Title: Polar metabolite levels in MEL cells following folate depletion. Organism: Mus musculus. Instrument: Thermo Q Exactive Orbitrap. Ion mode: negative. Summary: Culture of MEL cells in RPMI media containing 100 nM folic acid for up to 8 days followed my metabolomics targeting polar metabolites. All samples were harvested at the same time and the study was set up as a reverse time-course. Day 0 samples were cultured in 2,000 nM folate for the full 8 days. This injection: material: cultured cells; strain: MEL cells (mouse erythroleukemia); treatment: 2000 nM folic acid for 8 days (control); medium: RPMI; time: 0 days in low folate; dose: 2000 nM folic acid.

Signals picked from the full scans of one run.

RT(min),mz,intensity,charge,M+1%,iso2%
0.45,166.055,8.5e5,-,-,-
0.48,94.981,9.0e6,-,-,-
0.57,166.055,8.3e5,-,-,-
0.70,94.981,8.8e6,-,-,-
0.80,94.981,9.4e6,-,-,-
0.87,166.055,9.6e5,-,-,-
0.99,94.981,1.0e7,-,-,-
1.02,122.968,6.5e5,-,-,-
1.14,94.981,1.0e7,-,-,-
1.37,166.055,9.3e5,-,-,-
1.56,94.981,1.1e7,-,-,-
1.59,819.525,2.6e6,1,45,26
1.59,747.523,2.5e6,1,45,13
1.59,745.508,1.7e6,1,46,-
1.59,865.511,1.6e6,1,52,-
1.59,773.541,1.0e6,1,54,-
1.59,172.958,9.6e5,-,-,-
1.59,793.509,6.2e5,1,52,28
1.59,463.266,6.0e5,2,40,-
1.59,909.557,5.8e5,1,52,-
1.61,883.542,1.6e6,1,47,-
1.61,885.557,1.6e6,1,49,-
1.61,834.533,7.8e5,1,76,-
1.61,808.520,7.4e5,1,52,-
1.61,833.524,6.3e5,-,-,-
1.63,861.558,7.9e5,1,49,29
1.63,732.488,6.6e5,1,35,-
1.63,760.522,6.1e5,1,39,58
1.66,339.201,2.5e6,1,21,5
1.66,846.595,1.5e6,1,53,17
1.66,365.344,1.3e6,1,24,-
1.66,421.228,6.4e5,1,25,-
1.68,325.185,8.0e6,1,20,4
1.68,792.547,2.7e6,1,46,14
1.68,820.577,2.4e6,1,45,13
1.68,818.562,2.1e6,1,50,-
1.68,764.524,7.1e5,1,46,58
1.68,790.530,6.8e5,1,53,-
1.68,536.506,6.2e5,1,45,-
1.71,283.265,1.1e7,1,20,2
1.71,336.328,2.7e6,1,23,-
1.71,343.323,7.5e5,1,23,-
1.73,311.170,6.2e6,1,19,4
1.73,265.149,5.5e6,1,13,4
1.73,281.249,2.7e6,1,18,-
1.73,297.154,2.4e6,1,20,6
1.73,341.307,9.2e5,1,25,-
1.73,389.329,6.3e5,1,22,-
1.75,255.234,2.3e7,1,18,1
1.75,298.944,1.4e7,1,4,4
1.75,374.246,1.2e7,1,23,3
1.75,315.292,2.6e6,1,21,-
1.75,253.218,1.1e6,1,15,15
1.75,269.249,6.4e5,1,24,-
1.78,227.202,1.9e6,1,15,-
1.78,241.218,1.8e6,1,17,-
1.80,205.160,3.3e6,1,17,-
1.80,599.323,1.3e6,1,29,8
1.80,299.260,1.2e6,1,22,-
1.80,239.060,1.1e6,-,-,-
1.82,293.177,8.3e6,1,18,2
1.82,297.148,2.8e6,1,13,-
1.82,597.307,1.1e6,1,32,-
1.82,291.125,8.1e5,2,39,-
1.82,277.145,5.8e5,1,15,-
1.85,199.171,1.4e6,1,14,-
1.87,582.344,1.1e6,1,28,-
1.90,94.981,1.1e7,-,-,-
1.90,282.208,6.0e5,1,17,-
1.92,556.329,2.3e6,1,28,6
1.92,329.192,1.3e6,1,18,-
1.92,185.155,9.9e5,1,12,-
1.97,157.124,1.3e7,1,10,-
1.97,165.041,4.9e6,1,4,6
1.99,171.140,1.5e7,1,11,-
1.99,270.118,1.2e6,1,20,-
2.02,221.083,8.7e5,1,13,-
2.04,143.108,8.3e6,1,9,-
2.06,242.177,5.0e6,1,13,-
2.06,448.309,6.9e5,1,27,-
2.09,291.182,7.3e5,1,17,-
2.11,94.981,1.1e7,-,-,-
2.14,129.092,6.7e6,1,8,-
2.16,94.981,1.1e7,-,-,-
2.16,215.111,1.1e6,2,20,-
2.16,378.243,8.8e5,1,20,-
2.16,228.161,7.5e5,-,-,-
2.16,171.103,6.6e5,-,-,-
2.18,241.085,2.8e6,-,-,-
2.18,273.129,1.6e6,-,-,-
2.18,237.125,1.5e6,-,-,-
2.18,254.698,1.4e6,3,30,-
2.18,157.087,1.1e6,-,-,-
2.18,187.008,9.1e5,1,7,-
2.18,231.124,8.1e5,-,-,-
2.21,129.056,8.7e6,-,-,-
2.21,115.077,8.0e6,1,7,-
2.21,185.028,4.4e6,1,9,5
2.23,202.109,8.4e5,-,-,-
2.23,132.057,5.8e5,-,-,-
2.28,207.013,1.1e6,1,13,-
2.28,166.055,9.8e5,-,-,-
2.45,213.964,1.9e7,1,7,8
2.57,91.022,2.7e6,1,3,3
2.57,166.055,1.1e6,-,-,-
2.60,134.007,1.5e6,1,9,4
2.60,171.013,9.8e5,1,7,-
2.69,166.055,9.6e5,-,-,-
2.74,83.014,6.6e5,-,-,-
2.84,101.061,7.9e5,-,-,-
2.94,166.055,1.0e6,-,-,-
2.94,101.061,8.7e5,1,7,-
2.96,95.980,6.5e5,-,-,-
2.96,76.970,6.3e5,-,-,-
3.01,172.958,1.6e6,-,-,-
3.01,232.925,7.6e5,-,-,-
3.06,121.041,1.2e6,1,7,2
3.11,121.030,8.6e6,1,8,-
3.20,353.050,2.6e6,1,21,5
3.33,111.009,6.0e5,-,-,-
3.47,94.981,1.1e7,-,-,-
3.47,117.020,6.5e5,-,-,-
3.47,161.010,6.2e5,1,6,-
3.50,166.055,1.1e6,-,-,-
3.55,95.980,6.8e5,-,-,-
3.55,87.045,6.3e5,-,-,-
3.64,137.036,8.6e5,1,7,3
3.64,122.968,6.4e5,-,-,-
3.67,94.981,1.2e7,-,-,-
3.67,172.958,2.6e6,-,-,-
3.67,232.925,1.6e6,-,-,-
3.67,166.055,1.3e6,-,-,-
3.67,168.067,1.1e6,1,9,-
3.84,76.970,7.0e5,-,-,-
3.86,94.981,1.3e7,-,-,-
3.94,89.025,7.0e5,-,-,-
3.94,95.980,6.7e5,-,-,-
3.96,111.020,1.1e6,1,5,-
4.01,172.958,1.3e6,-,-,-
4.01,232.925,6.3e5,-,-,-
4.18,111.009,1.0e6,-,-,-
4.20,89.025,7.3e5,-,-,-
4.23,76.970,6.9e5,-,-,-
4.25,94.981,1.3e7,-,-,-
4.30,178.051,3.5e6,1,11,-
4.33,122.968,6.8e5,-,-,-
4.37,129.020,5.9e6,1,6,-
4.40,94.981,1.4e7,-,-,-
4.40,100.986,1.9e6,1,2,-
4.42,166.055,1.2e6,-,-,-
4.42,111.009,1.1e6,-,-,-
4.45,218.104,3.8e6,1,10,1
4.45,132.013,3.1e6,1,3,4
4.45,172.958,2.0e6,-,-,-
4.45,87.009,1.5e6,-,-,-
4.45,232.925,1.1e6,-,-,-
4.47,95.980,7.1e5,-,-,-
4.50,89.025,2.0e6,-,-,-
4.57,76.970,6.9e5,-,-,-
4.57,73.030,5.7e5,-,-,-
4.62,115.071,1.1e6,1,4,-
4.64,221.031,8.6e5,-,-,-
4.64,161.010,7.7e5,1,6,-
4.69,189.005,1.4e6,1,7,-
4.69,379.017,6.5e5,1,15,-
4.71,94.981,1.3e7,-,-,-
4.71,89.025,2.5e6,-,-,-
4.71,117.020,2.5e6,1,5,-
4.71,85.030,5.7e5,-,-,-
4.74,73.030,5.9e5,1,5,-
4.79,130.051,6.0e5,1,7,-
4.83,111.009,1.1e6,-,-,-
4.88,166.055,1.2e6,-,-,-
4.88,170.092,7.9e5,-,-,-
4.88,173.096,7.2e5,-,-,-
4.88,85.030,5.9e5,-,-,-
4.91,174.099,9.5e6,-,-,-
4.91,164.072,4.2e6,1,10,-
4.93,294.994,6.2e5,-,-,-
5.08,130.051,5.7e5,-,-,-
5.10,76.970,6.2e5,-,-,-
5.17,95.980,6.2e5,-,-,-
5.20,130.088,9.9e5,-,-,-
5.22,89.025,4.6e6,-,-,-
5.27,85.030,5.9e5,-,-,-
5.32,82.954,1.2e6,-,-,-
5.32,256.971,6.7e5,-,-,-
5.32,95.980,6.2e5,-,-,-
5.34,94.981,1.2e7,-,-,-
5.37,89.025,2.4e7,-,-,-
5.49,166.055,1.3e6,-,-,-
5.51,89.025,4.6e7,1,3,-
5.54,130.088,2.6e7,1,6,1
5.54,129.020,9.5e6,-,-,-
5.54,137.105,7.2e6,1,1,1
5.54,131.091,1.8e6,1,8,-
5.54,99.009,5.9e5,-,-,-
5.54,95.980,5.8e5,-,-,-
5.61,90.028,2.2e6,-,-,-
5.61,85.030,6.8e5,-,-,-
